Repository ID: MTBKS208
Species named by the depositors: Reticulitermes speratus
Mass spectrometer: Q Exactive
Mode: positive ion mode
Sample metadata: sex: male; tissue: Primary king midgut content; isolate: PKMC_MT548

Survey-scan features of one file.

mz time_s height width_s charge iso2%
264.9607 1827 2.5e4 52 - -
314.9436 1828 2.4e4 21 - -
331.9738 1829 2.8e4 42 - -
512.3308 1829 2.7e4 99 - -
264.9759 1829 2.2e4 26 - -
808.5705 1829 2.1e4 12 - -
395.0716 1829 2.1e4 8 - -
383.3308 1831 8.0e4 11 1 -
313.1433 1831 2.2e4 106 - -
857.5146 1835 2.1e4 8 - -
564.2517 1836 2.3e4 11 - -
326.9846 1836 2.1e4 42 - -
902.6934 1839 3.6e4 8 - -
350.0602 1839 2.5e4 36 - -
375.0064 1839 2.2e4 32 - -
350.3266 1839 2.2e4 35 - -
876.5615 1844 3.7e4 13 - -
243.0427 1844 2.4e4 32 - -
659.5131 1846 4.7e4 12 - -
394.3527 1846 2.1e4 23 - -
341.9046 1847 2.6e4 8 - -
564.4292 1849 6.0e4 10 - -
585.3588 1849 4.3e4 10 - -
569.3844 1849 3.6e4 8 - -
610.5762 1849 2.8e4 7 - -
386.2536 1849 2.2e4 130 - -
422.1030 1849 2.2e4 96 - -
304.2336 1851 3.3e4 10 - -
718.5388 1852 4.6e4 50 1 -
350.8925 1852 3.2e4 15 - -
697.2271 1852 2.2e4 41 - -
857.5157 1854 5.7e4 12 1 -
873.4874 1854 5.3e4 10 1 -
304.1761 1854 3.3e4 37 - -
835.5343 1854 3.1e4 9 - -
575.5035 1854 2.6e4 10 - -
619.5174 1856 4.9e4 12 - -
304.2716 1856 2.6e4 33 - -
828.5167 1857 2.1e4 47 - -
340.0633 1859 2.2e4 56 - -
808.5707 1861 8.5e4 19 1 -
780.5538 1861 2.5e4 31 - -
784.4907 1861 2.1e4 32 - -
679.4544 1862 3.0e4 9 - -
431.2380 1862 2.3e4 67 - -
304.1928 1862 2.1e4 17 - -
322.8683 1864 3.3e4 70 - -
677.5228 1864 2.3e4 7 - -
316.9857 1864 2.2e4 84 - -
907.5312 1866 7.6e4 12 1 -
923.5036 1866 5.6e4 12 1 -
522.1502 1867 6.1e4 12 - -
858.6674 1867 4.5e4 10 - -
524.1484 1867 2.1e4 7 - -
404.1876 1867 2.1e4 20 - -
430.3889 1869 2.3e4 17 - -
357.2359 1871 3.4e4 17 - -
782.5704 1871 2.5e4 14 - -
688.4919 1872 3.4e4 9 - -
321.2060 1872 2.9e4 50 - -
905.5138 1874 7.6e4 10 1 -
601.5195 1874 7.1e4 12 1 -
921.4882 1874 6.8e4 10 1 -
744.2613 1874 3.6e4 9 - -
967.4846 1874 3.0e4 9 - -
305.2423 1874 2.4e4 41 - -
373.9631 1874 2.1e4 50 - -
472.4364 1876 3.6e4 15 - -
691.5751 1876 3.2e4 12 - -
302.2328 1876 2.1e4 15 - -
455.4097 1878 3.6e4 8 - -
740.4644 1878 3.1e4 88 - -
458.4207 1878 2.5e4 15 - -
631.5179 1880 2.9e4 42 - -
300.0238 1880 2.4e4 15 - -
227.2006 1880 2.1e4 75 - -
380.0164 1881 3.3e4 12 - -
778.5357 1883 2.5e4 18 - -
409.3829 1885 4.8e4 13 - -
373.9010 1885 2.4e4 59 - -
482.4573 1888 2.3e4 6 - -
764.5440 1889 5.2e4 10 1 -
310.9774 1889 2.7e4 48 - -
276.1210 1889 2.5e4 17 - -
677.5233 1889 2.1e4 25 - -
304.1991 1891 2.3e4 14 - -
403.0014 1891 2.3e4 32 - -
289.9899 1891 2.2e4 38 - -
269.2473 1891 2.1e4 37 - -
699.4840 1893 3.5e4 33 - -
676.2982 1893 2.4e4 32 - -
336.8433 1893 2.2e4 113 - -
814.6407 1895 4.7e4 11 1 -
871.5307 1895 4.1e4 14 - -
960.7351 1895 2.5e4 12 - -
332.9595 1895 2.2e4 110 - -
239.1277 1897 2.9e4 37 - -
270.2792 1897 2.5e4 40 - -
279.2317 1897 2.1e4 43 - -
808.5715 1898 8.0e4 14 1 -
706.5390 1898 6.4e4 17 - -
726.5602 1898 2.5e4 7 - -
683.5102 1900 6.3e4 25 1 -
304.2299 1900 5.2e4 14 - -
714.5072 1900 4.3e4 20 - -
226.9515 1900 2.7e4 19 - -
326.9958 1900 2.2e4 44 - -
786.5288 1902 4.2e4 29 1 -
415.1753 1902 2.3e4 14 - -
266.1984 1903 2.2e4 12 - -
319.8717 1905 2.1e4 146 - -
472.4360 1907 6.2e4 16 1 -
643.5175 1907 5.0e4 27 1 -
790.5595 1907 3.7e4 7 - -
804.5518 1907 2.7e4 8 - -
323.9316 1907 2.4e4 45 - -
411.2508 1907 2.3e4 24 - -
489.3982 1907 2.1e4 21 - -
455.4095 1908 3.8e4 14 - -
294.8670 1908 3.0e4 35 - -
304.1881 1908 2.3e4 40 - -
254.0311 1908 2.1e4 41 - -
806.5701 1910 7.7e4 30 1 -
372.8831 1910 3.4e4 26 - -
304.3046 1910 3.1e4 26 - -
476.3067 1910 3.1e4 164 - -
387.9519 1910 2.6e4 14 - -
464.4228 1912 3.0e4 26 - -
291.9904 1912 2.2e4 15 - -
513.8421 1913 3.0e4 23 - -
350.9822 1913 2.4e4 13 - -
340.0635 1913 2.2e4 13 - -
715.5114 1913 2.2e4 19 - -
304.2665 1915 5.3e4 18 - -
742.5351 1915 2.6e4 9 - -
834.2400 1915 2.4e4 28 - -
840.6557 1915 2.1e4 9 - -
725.5576 1917 8.2e4 24 1 -
522.5975 1917 6.4e4 13 1 -
555.3536 1917 3.4e4 9 - -
890.5758 1917 2.6e4 7 - -
260.1534 1919 3.3e4 23 - -
565.3633 1919 2.4e4 34 - -
794.3244 1919 2.2e4 14 - -
274.9387 1921 2.9e4 33 - -
632.3861 1921 2.2e4 7 - -
700.2352 1922 8.2e4 9 - -
380.0166 1922 2.6e4 20 - -
871.5306 1924 5.0e4 9 - -
293.8840 1924 3.1e4 71 - -
249.1848 1924 2.9e4 26 - -
306.2633 1924 2.4e4 28 - -
224.1856 1926 5.9e4 216 - -
716.5670 1926 5.3e4 15 - -
446.2910 1926 3.8e4 15 - -
266.9380 1926 3.7e4 18 - -
337.1967 1926 3.5e4 15 - -
239.1430 1926 2.5e4 67 - -
360.9905 1928 8.1e4 17 - -
770.6138 1928 7.4e4 11 - -
854.5758 1928 6.9e4 11 - -
285.9690 1928 5.9e4 31 - -
318.9074 1928 4.6e4 28 - -
341.1087 1928 3.8e4 11 - -
681.2535 1928 3.8e4 39 - -
833.2422 1928 3.5e4 40 - -
687.2018 1928 3.2e4 20 - -
238.9072 1928 3.1e4 33 - -
332.0682 1928 2.9e4 72 - -
300.0240 1928 2.6e4 38 - -
280.9344 1928 2.4e4 36 - -
388.3422 1928 2.4e4 18 - -
401.2620 1930 7.4e4 15 2 -
872.5404 1930 6.5e4 20 - -
904.5915 1930 6.3e4 17 - -
388.8571 1930 4.4e4 15 - -
452.3219 1930 3.8e4 17 - -
761.2213 1930 3.7e4 20 - -
282.9050 1930 3.6e4 17 - -
533.8425 1930 3.3e4 49 - -
422.2901 1930 3.1e4 30 - -
241.2162 1930 3.0e4 34 - -
249.2061 1930 2.5e4 41 - -
244.0605 1930 2.4e4 44 - -
326.9961 1930 2.3e4 34 - -
264.9607 1930 2.1e4 101 - -
288.9221 1932 8.2e4 425 - -
335.0327 1932 3.8e4 96 - -
258.8994 1932 3.5e4 75 - -
249.1546 1932 2.9e4 26 - -
247.1046 1932 2.3e4 90 - -
614.4837 1934 3.1e4 38 - -
357.9271 1936 3.1e4 63 - -
304.1911 1936 2.9e4 69 - -
297.0824 1936 2.2e4 53 - -
237.1639 1936 2.1e4 15 - -
586.4384 1938 5.2e4 7 - -
778.4795 1938 3.4e4 14 - -
762.5044 1939 7.1e4 9 1 -
756.5537 1939 3.7e4 13 1 -
